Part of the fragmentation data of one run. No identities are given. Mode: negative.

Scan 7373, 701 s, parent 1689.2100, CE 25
| Ion m/z | RelativeIntensity |
| --- | --- |
| 112.9849 | 999 |
| 281.2495 | 131 |
| 301.9009 | 48 |
| 773.6014 | 48 |
| 772.5906 | 47 |
| 283.2655 | 30 |
| 1007.3719 | 29 |
| 282.2528 | 29 |
| 873.6755 | 28 |
| 926.6273 | 28 |

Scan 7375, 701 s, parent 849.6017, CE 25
| Ion m/z | RelativeIntensity |
| --- | --- |
| 281.2489 | 999 |
| 301.9476 | 594 |
| 303.2356 | 569 |
| 282.2529 | 524 |
| 799.6097 | 390 |
| 309.2787 | 373 |
| 779.4247 | 341 |
| 419.3939 | 329 |
| 542.3130 | 259 |

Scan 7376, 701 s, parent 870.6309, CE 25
| Ion m/z | RelativeIntensity |
| --- | --- |
| 319.2656 | 999 |
| 810.6014 | 605 |
| 305.2511 | 458 |
| 112.9846 | 415 |
| 283.2645 | 358 |
| 297.2789 | 219 |
| 281.2502 | 136 |
| 333.2811 | 114 |
| 722.6183 | 97 |
| 199.2273 | 89 |

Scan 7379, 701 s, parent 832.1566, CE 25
| Ion m/z | RelativeIntensity |
| --- | --- |
| 281.2494 | 999 |
| 772.5890 | 339 |
| 283.2650 | 313 |
| 508.3440 | 47 |
| 255.2328 | 34 |
| 309.2801 | 32 |
| 168.0429 | 26 |
| 490.3311 | 17 |
| 224.0694 | 15 |

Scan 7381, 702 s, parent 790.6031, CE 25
| Ion m/z | RelativeIntensity |
| --- | --- |
| 281.2495 | 999 |
| 255.2337 | 750 |
| 730.5781 | 708 |
| 357.2810 | 554 |
| 253.2181 | 243 |
| 466.3327 | 65 |
| 283.2641 | 55 |
| 450.3020 | 55 |
| 492.3476 | 54 |
| 327.2345 | 50 |

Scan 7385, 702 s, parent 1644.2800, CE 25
| Ion m/z | RelativeIntensity |
| --- | --- |
| 795.6409 | 999 |
| 796.6447 | 979 |
| 281.2497 | 207 |
| 168.0429 | 182 |
| 78.9581 | 102 |
| 772.5896 | 83 |
| 769.6262 | 83 |
| 773.5963 | 60 |
| 770.6124 | 49 |
| 283.2654 | 46 |

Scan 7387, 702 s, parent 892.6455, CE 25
| Ion m/z | RelativeIntensity |
| --- | --- |
| 355.2658 | 999 |
| 832.6275 | 685 |
| 359.2981 | 327 |
| 494.3619 | 144 |
| 501.2558 | 119 |
| 343.9172 | 115 |
| 152.9964 | 109 |
| 101.0255 | 106 |
| 104.9534 | 104 |
| 290.7513 | 100 |

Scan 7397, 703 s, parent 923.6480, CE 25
| Ion m/z | RelativeIntensity |
| --- | --- |
| 112.9849 | 999 |
| 795.6397 | 80 |
| 301.9475 | 71 |
| 295.1939 | 37 |
| 546.7865 | 35 |
| 283.2635 | 34 |
| 391.9260 | 34 |
| 85.9944 | 31 |

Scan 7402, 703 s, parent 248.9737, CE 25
| Ion m/z | RelativeIntensity |
| --- | --- |
| 248.9739 | 999 |
| 112.9850 | 8 |

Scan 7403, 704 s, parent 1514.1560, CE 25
| Ion m/z | RelativeIntensity |
| --- | --- |
| 281.2494 | 999 |
| 279.2336 | 976 |
| 726.5473 | 864 |
| 307.2650 | 393 |
| 700.5347 | 88 |
| 253.2189 | 86 |
| 464.3139 | 63 |
| 462.3003 | 52 |
| 255.2334 | 42 |
| 436.2828 | 38 |

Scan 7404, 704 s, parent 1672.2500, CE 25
| Ion m/z | RelativeIntensity |
| --- | --- |
| 281.2495 | 999 |
| 798.6048 | 743 |
| 309.2811 | 368 |
| 797.6427 | 125 |
| 796.6443 | 108 |
| 799.6066 | 87 |
| 301.9431 | 54 |
| 534.3572 | 51 |
| 168.0429 | 45 |
| 96.9588 | 41 |

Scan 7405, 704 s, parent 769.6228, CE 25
| Ion m/z | RelativeIntensity |
| --- | --- |
| 305.2496 | 999 |
| 769.6324 | 850 |
| 306.2531 | 832 |
| 283.2651 | 370 |
| 168.0428 | 360 |
| 284.2685 | 280 |
| 78.9581 | 139 |
| 481.3148 | 73 |
| 140.0111 | 55 |
| 480.3099 | 47 |

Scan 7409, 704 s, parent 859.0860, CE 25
| Ion m/z | RelativeIntensity |
| --- | --- |
| 281.2494 | 999 |
| 309.2808 | 357 |
| 799.6081 | 185 |
| 282.2527 | 173 |
| 798.6061 | 155 |
| 310.2840 | 79 |
| 168.0425 | 39 |
| 534.3584 | 34 |
| 253.2173 | 16 |
| 78.9579 | 15 |

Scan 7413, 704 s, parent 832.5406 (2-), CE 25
| Ion m/z | RelativeIntensity |
| --- | --- |
| 281.2495 | 999 |
| 772.5892 | 626 |
| 283.2652 | 290 |
| 773.5922 | 259 |
| 282.2528 | 108 |
| 508.3434 | 46 |
| 284.2679 | 35 |
| 168.0426 | 22 |
| 309.2800 | 21 |
| 255.2336 | 18 |

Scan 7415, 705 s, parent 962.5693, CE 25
| Ion m/z | RelativeIntensity |
| --- | --- |
| 174.9559 | 999 |
| 146.9608 | 309 |
| 118.9656 | 33 |
| 445.0201 | 32 |
| 265.2937 | 27 |
| 586.7747 | 27 |

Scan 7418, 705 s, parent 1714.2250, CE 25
| Ion m/z | RelativeIntensity |
| --- | --- |
| 112.9849 | 999 |
| 281.2500 | 105 |
| 734.5421 | 69 |
| 537.0311 | 61 |
| 1488.6862 | 55 |
| 497.1265 | 55 |
| 521.8499 | 54 |
| 641.4479 | 48 |
| 165.0104 | 48 |
| 86.6475 | 44 |

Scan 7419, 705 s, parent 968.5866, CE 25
| Ion m/z | RelativeIntensity |
| --- | --- |
| 112.9849 | 999 |
| 89.0235 | 970 |
| 101.0238 | 685 |
| 113.0237 | 486 |
| 179.0562 | 346 |
| 119.0339 | 326 |
| 161.0453 | 316 |
| 644.6006 | 253 |
| 143.0350 | 202 |
| 806.6604 | 187 |

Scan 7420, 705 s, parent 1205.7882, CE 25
| Ion m/z | RelativeIntensity |
| --- | --- |
| 1159.7996 | 999 |
| 111.9573 | 403 |
| 435.0141 | 397 |
| 383.0846 | 371 |
| 352.0179 | 346 |
| 202.9612 | 333 |

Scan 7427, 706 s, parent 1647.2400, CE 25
| Ion m/z | RelativeIntensity |
| --- | --- |
| 281.2494 | 999 |
| 772.5881 | 255 |
| 798.6060 | 237 |
| 799.6076 | 236 |
| 282.2530 | 233 |
| 773.5923 | 225 |
| 309.2808 | 194 |
| 283.2653 | 165 |
| 310.2839 | 60 |
| 284.2689 | 34 |

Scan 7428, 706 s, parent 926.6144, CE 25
| Ion m/z | RelativeIntensity |
| --- | --- |
| 112.9849 | 999 |
| 420.5106 | 23 |
| 474.5418 | 20 |
| 99.0731 | 19 |
| 793.4721 | 18 |
| 217.0257 | 15 |
| 88.9649 | 13 |

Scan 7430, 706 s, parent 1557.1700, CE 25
| Ion m/z | RelativeIntensity |
| --- | --- |
| 305.2494 | 999 |
| 283.2651 | 337 |
| 306.2532 | 330 |
| 768.5567 | 290 |
| 769.5621 | 286 |
| 284.2680 | 109 |
| 480.3127 | 51 |
| 281.2504 | 47 |
| 140.0112 | 47 |
| 196.0383 | 31 |

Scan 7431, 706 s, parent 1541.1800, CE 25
| Ion m/z | RelativeIntensity |
| --- | --- |
| 279.2331 | 999 |
| 281.2498 | 759 |
| 307.2644 | 661 |
| 727.5491 | 363 |
| 303.2334 | 320 |
| 752.5528 | 251 |
| 726.5453 | 250 |
| 753.5597 | 250 |
| 280.2369 | 231 |
| 308.2691 | 226 |

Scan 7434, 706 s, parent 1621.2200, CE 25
| Ion m/z | RelativeIntensity |
| --- | --- |
| 281.2495 | 999 |
| 772.5884 | 512 |
| 773.5934 | 453 |
| 283.2654 | 317 |
| 282.2528 | 247 |
| 284.2675 | 85 |
| 508.3400 | 48 |
| 255.2341 | 39 |
| 168.0431 | 25 |
| 833.6163 | 21 |

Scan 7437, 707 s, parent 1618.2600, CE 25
| Ion m/z | RelativeIntensity |
| --- | --- |
| 770.6287 | 999 |
| 769.6262 | 942 |
| 281.2494 | 387 |
| 168.0433 | 206 |
| 772.5880 | 116 |
| 301.9533 | 98 |
| 798.6087 | 72 |
| 796.6418 | 70 |
| 371.3415 | 63 |
| 282.2530 | 62 |

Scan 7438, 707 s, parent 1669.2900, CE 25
| Ion m/z | RelativeIntensity |
| --- | --- |
| 795.6413 | 999 |
| 281.2498 | 110 |
| 301.9021 | 97 |
| 796.6406 | 83 |
| 798.6099 | 79 |
| 168.0431 | 74 |
| 309.2807 | 44 |
| 78.9581 | 42 |
| 694.2551 | 32 |
| 673.7473 | 30 |

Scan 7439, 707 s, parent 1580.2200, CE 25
| Ion m/z | RelativeIntensity |
| --- | --- |
| 305.2495 | 999 |
| 283.2654 | 377 |
| 768.5614 | 269 |
| 306.2528 | 251 |
| 769.5607 | 209 |
| 281.2500 | 115 |
| 284.2690 | 90 |
| 331.2618 | 77 |
| 480.3187 | 65 |
| 131.2295 | 51 |

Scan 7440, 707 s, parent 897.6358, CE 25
| Ion m/z | RelativeIntensity |
| --- | --- |
| 112.9849 | 999 |
| 769.6254 | 100 |
| 301.9485 | 60 |
| 853.8592 | 39 |
| 681.7946 | 36 |
| 399.0257 | 36 |
| 82.1177 | 33 |

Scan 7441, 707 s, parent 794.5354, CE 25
| Ion m/z | RelativeIntensity |
| --- | --- |
| 331.2654 | 999 |
| 283.2652 | 408 |
| 305.2495 | 218 |
| 279.2336 | 87 |
| 309.2812 | 81 |
| 480.3122 | 65 |
| 281.2496 | 61 |
| 726.5497 | 52 |
| 140.0114 | 44 |
| 196.0377 | 31 |

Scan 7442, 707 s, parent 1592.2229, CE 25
| Ion m/z | RelativeIntensity |
| --- | --- |
| 281.2493 | 999 |
| 744.5944 | 392 |
| 772.5908 | 375 |
| 255.2337 | 330 |
| 283.2652 | 241 |
| 743.6122 | 136 |
| 112.2984 | 120 |
| 223.9554 | 115 |
| 655.1189 | 109 |
| 190.1323 | 104 |

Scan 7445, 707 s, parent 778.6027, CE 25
| Ion m/z | RelativeIntensity |
| --- | --- |
| 255.2337 | 999 |
| 718.5787 | 489 |
| 329.2497 | 281 |
| 241.2177 | 213 |
| 269.2495 | 127 |
| 480.3474 | 62 |
| 466.3323 | 44 |
| 303.2333 | 27 |
| 462.3407 | 26 |
| 331.2585 | 21 |

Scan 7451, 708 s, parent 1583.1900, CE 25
| Ion m/z | RelativeIntensity |
| --- | --- |
| 305.2498 | 999 |
| 283.2644 | 433 |
| 306.2531 | 394 |
| 768.5593 | 285 |
| 769.5608 | 256 |
| 331.2667 | 136 |
| 281.2486 | 136 |
| 795.5746 | 113 |
| 284.2667 | 106 |
| 480.3112 | 70 |

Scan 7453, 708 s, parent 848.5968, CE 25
| Ion m/z | RelativeIntensity |
| --- | --- |
| 281.2484 | 999 |
| 798.6071 | 467 |
| 303.2347 | 385 |
| 309.2805 | 316 |
| 337.3130 | 247 |
| 329.2496 | 226 |
| 848.6047 | 194 |
| 796.6381 | 164 |
| 311.2970 | 152 |
| 217.7750 | 123 |

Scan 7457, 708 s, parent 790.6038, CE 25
| Ion m/z | RelativeIntensity |
| --- | --- |
| 281.2495 | 999 |
| 255.2337 | 955 |
| 730.5774 | 754 |
| 357.2814 | 679 |
| 253.2180 | 211 |
| 329.2501 | 158 |
| 450.2987 | 90 |
| 283.2625 | 83 |
| 327.2346 | 67 |
| 466.3328 | 58 |

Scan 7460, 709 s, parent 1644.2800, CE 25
| Ion m/z | RelativeIntensity |
| --- | --- |
| 795.6400 | 999 |
| 796.6437 | 982 |
| 770.6255 | 334 |
| 769.6284 | 259 |
| 281.2485 | 228 |
| 168.0433 | 202 |
| 773.5959 | 109 |
| 78.9584 | 102 |
| 282.2534 | 90 |
| 772.5882 | 68 |

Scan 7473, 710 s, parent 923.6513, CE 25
| Ion m/z | RelativeIntensity |
| --- | --- |
| 112.9849 | 999 |
| 795.6448 | 84 |
| 345.2787 | 16 |
| 365.7829 | 16 |
| 163.0261 | 14 |
| 90.8852 | 12 |

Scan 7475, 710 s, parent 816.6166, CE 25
| Ion m/z | RelativeIntensity |
| --- | --- |
| 729.5474 | 999 |
| 281.2495 | 879 |
| 152.9954 | 674 |
| 311.2970 | 634 |
| 283.2655 | 491 |
| 756.5947 | 465 |
| 447.2897 | 407 |
| 78.9582 | 385 |
| 339.3282 | 330 |
| 279.2339 | 289 |

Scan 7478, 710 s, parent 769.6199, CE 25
| Ion m/z | RelativeIntensity |
| --- | --- |
| 305.2495 | 999 |
| 306.2530 | 842 |
| 283.2652 | 363 |
| 168.0428 | 354 |
| 284.2684 | 261 |
| 78.9582 | 142 |
| 140.0115 | 62 |
| 481.3151 | 61 |
| 480.3115 | 57 |
| 196.0372 | 36 |

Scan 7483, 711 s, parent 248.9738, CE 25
| Ion m/z | RelativeIntensity |
| --- | --- |
| 248.9739 | 999 |
| 112.9849 | 48 |
| 111.1110 | 5 |

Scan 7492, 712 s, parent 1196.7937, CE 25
| Ion m/z | RelativeIntensity |
| --- | --- |
| 161.0450 | 999 |
| 1150.7925 | 943 |
| 179.0558 | 658 |
| 101.0236 | 522 |
| 89.0235 | 470 |
| 221.0669 | 439 |
| 143.0344 | 279 |
| 119.0341 | 254 |
| 113.0230 | 179 |
| 301.9452 | 174 |

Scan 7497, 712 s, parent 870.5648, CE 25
| Ion m/z | RelativeIntensity |
| --- | --- |
| 355.2657 | 999 |
| 802.5809 | 438 |
| 464.3156 | 178 |
| 305.2513 | 107 |
| 112.9850 | 91 |
| 311.2764 | 89 |
| 319.2624 | 84 |
| 327.2343 | 78 |
| 446.3067 | 78 |
| 363.3289 | 77 |

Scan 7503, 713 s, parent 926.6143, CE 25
| Ion m/z | RelativeIntensity |
| --- | --- |
| 112.9848 | 999 |
| 281.2491 | 18 |
| 798.6063 | 14 |
| 599.6445 | 13 |
| 126.1346 | 12 |

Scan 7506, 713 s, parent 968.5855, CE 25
| Ion m/z | RelativeIntensity |
| --- | --- |
| 112.9849 | 999 |
| 89.0236 | 328 |
| 101.0233 | 254 |
| 179.0559 | 182 |
| 113.0238 | 177 |
| 119.0342 | 164 |
| 644.6036 | 111 |
| 180.9733 | 107 |
| 301.9514 | 92 |
| 161.0450 | 84 |

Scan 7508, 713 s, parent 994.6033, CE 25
| Ion m/z | RelativeIntensity |
| --- | --- |
| 112.9849 | 999 |
| 180.9731 | 108 |
| 217.7910 | 65 |
| 778.9181 | 61 |
| 286.0470 | 48 |
| 394.8232 | 47 |

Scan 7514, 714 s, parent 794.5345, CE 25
| Ion m/z | RelativeIntensity |
| --- | --- |
| 307.2651 | 999 |
| 331.2657 | 649 |
| 281.2496 | 600 |
| 726.5463 | 555 |
| 279.2341 | 471 |
| 305.2503 | 337 |
| 303.2339 | 299 |
| 283.2654 | 217 |
| 436.2849 | 95 |
| 311.2941 | 80 |

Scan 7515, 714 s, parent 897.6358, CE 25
| Ion m/z | RelativeIntensity |
| --- | --- |
| 112.9849 | 999 |
| 769.6318 | 58 |
| 419.9521 | 42 |
| 393.1729 | 42 |
| 225.2804 | 41 |
| 407.9439 | 37 |
| 807.4957 | 37 |
| 426.2006 | 36 |

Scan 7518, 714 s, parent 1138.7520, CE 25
| Ion m/z | RelativeIntensity |
| --- | --- |
| 1092.7349 | 999 |
| 179.0558 | 965 |
| 89.0233 | 762 |
| 161.0457 | 679 |
| 101.0233 | 625 |
| 143.0341 | 499 |
| 221.0660 | 440 |
| 582.9675 | 382 |
| 263.0788 | 375 |
| 768.6347 | 346 |

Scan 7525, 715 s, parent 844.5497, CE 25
| Ion m/z | RelativeIntensity |
| --- | --- |
| 329.2496 | 999 |
| 776.5629 | 529 |
| 281.2494 | 337 |
| 285.2591 | 237 |
| 784.6035 | 226 |
| 464.3159 | 192 |
| 337.3123 | 153 |
| 327.2348 | 140 |
| 757.5701 | 128 |
| 301.2184 | 125 |

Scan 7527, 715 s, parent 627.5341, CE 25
| Ion m/z | RelativeIntensity |
| --- | --- |
| 301.9040 | 999 |
| 540.2167 | 607 |
| 461.2526 | 582 |
| 146.9700 | 501 |

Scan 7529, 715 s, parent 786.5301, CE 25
| Ion m/z | RelativeIntensity |
| --- | --- |
| 255.2337 | 999 |
| 269.2494 | 573 |
| 283.2651 | 367 |
| 718.5427 | 359 |
| 281.2494 | 325 |
| 309.2807 | 305 |
| 297.2824 | 98 |
| 301.9490 | 46 |
| 279.2331 | 38 |
| 140.0109 | 36 |

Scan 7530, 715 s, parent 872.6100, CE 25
| Ion m/z | RelativeIntensity |
| --- | --- |
| 112.9849 | 999 |
| 356.2679 | 70 |
| 144.1474 | 45 |
| 217.7866 | 44 |
| 110.8704 | 43 |
| 89.9247 | 40 |
| 307.3182 | 40 |
| 366.3561 | 39 |
| 92.0759 | 37 |

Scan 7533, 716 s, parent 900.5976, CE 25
| Ion m/z | RelativeIntensity |
| --- | --- |
| 112.9849 | 999 |
| 281.2508 | 44 |
| 120.8671 | 24 |
| 354.9517 | 23 |
| 207.7942 | 20 |
| 78.8978 | 20 |
| 530.6424 | 20 |

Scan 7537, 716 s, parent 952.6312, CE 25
| Ion m/z | RelativeIntensity |
| --- | --- |
| 112.9850 | 999 |
| 299.2751 | 48 |
| 613.9246 | 46 |
| 248.9773 | 42 |

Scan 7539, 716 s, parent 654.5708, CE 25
| Ion m/z | RelativeIntensity |
| --- | --- |
| 89.0236 | 999 |
| 476.0661 | 39 |
| 82.1082 | 31 |
| 91.0213 | 30 |

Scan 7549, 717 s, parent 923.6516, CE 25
| Ion m/z | RelativeIntensity |
| --- | --- |
| 112.9849 | 999 |
| 795.6393 | 97 |
| 301.9009 | 53 |
| 806.2065 | 49 |
| 449.1472 | 40 |
| 815.7214 | 38 |
| 608.2844 | 34 |
| 304.2146 | 29 |
| 137.1273 | 28 |

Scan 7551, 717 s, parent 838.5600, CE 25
| Ion m/z | RelativeIntensity |
| --- | --- |
| 281.2494 | 999 |
| 309.2810 | 800 |
| 770.5732 | 427 |
| 838.5610 | 78 |
| 506.3285 | 54 |
| 152.9955 | 43 |
| 478.2904 | 33 |
| 303.2348 | 31 |
| 283.2628 | 28 |
| 205.0193 | 28 |

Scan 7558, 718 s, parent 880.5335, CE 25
| Ion m/z | RelativeIntensity |
| --- | --- |
| 281.2497 | 999 |
| 744.5569 | 579 |
| 283.2654 | 328 |
| 329.2499 | 132 |
| 112.9851 | 97 |
| 812.5429 | 82 |
| 820.6147 | 71 |
| 309.2803 | 66 |
| 480.3104 | 51 |
| 462.3042 | 45 |

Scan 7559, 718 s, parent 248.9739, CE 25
| Ion m/z | RelativeIntensity |
| --- | --- |
| 248.9738 | 999 |
| 112.9847 | 62 |

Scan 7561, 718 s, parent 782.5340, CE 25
| Ion m/z | RelativeIntensity |
| --- | --- |
| 305.2497 | 999 |
| 281.2493 | 801 |
| 319.2652 | 770 |
| 295.2652 | 600 |
| 714.5487 | 432 |
| 255.2344 | 218 |
| 283.2662 | 211 |
| 333.2803 | 203 |
| 307.2643 | 196 |
| 301.9030 | 128 |

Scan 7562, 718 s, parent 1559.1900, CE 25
| Ion m/z | RelativeIntensity |
| --- | --- |
| 281.2495 | 999 |
| 283.2654 | 266 |
| 282.2525 | 249 |
| 745.5609 | 235 |
| 744.5594 | 234 |
| 309.2819 | 86 |
| 284.2697 | 79 |
| 480.3128 | 36 |
| 771.5895 | 31 |
| 418.6071 | 28 |

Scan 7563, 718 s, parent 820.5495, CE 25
| Ion m/z | RelativeIntensity |
| --- | --- |
| 269.2495 | 999 |
| 305.2495 | 528 |
| 760.5888 | 503 |
| 283.2650 | 479 |
| 303.2339 | 429 |
| 255.2336 | 315 |
| 357.2815 | 277 |
| 297.2811 | 210 |
| 337.3126 | 199 |
| 752.5637 | 197 |

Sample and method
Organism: Homo sapiens
MS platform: ABI Sciex 6600 TripleTOF
Study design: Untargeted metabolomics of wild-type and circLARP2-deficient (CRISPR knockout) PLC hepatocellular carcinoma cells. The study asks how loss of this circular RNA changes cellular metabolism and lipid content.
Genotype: wild type
Strain: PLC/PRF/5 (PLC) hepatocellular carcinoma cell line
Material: Cultured cells
Run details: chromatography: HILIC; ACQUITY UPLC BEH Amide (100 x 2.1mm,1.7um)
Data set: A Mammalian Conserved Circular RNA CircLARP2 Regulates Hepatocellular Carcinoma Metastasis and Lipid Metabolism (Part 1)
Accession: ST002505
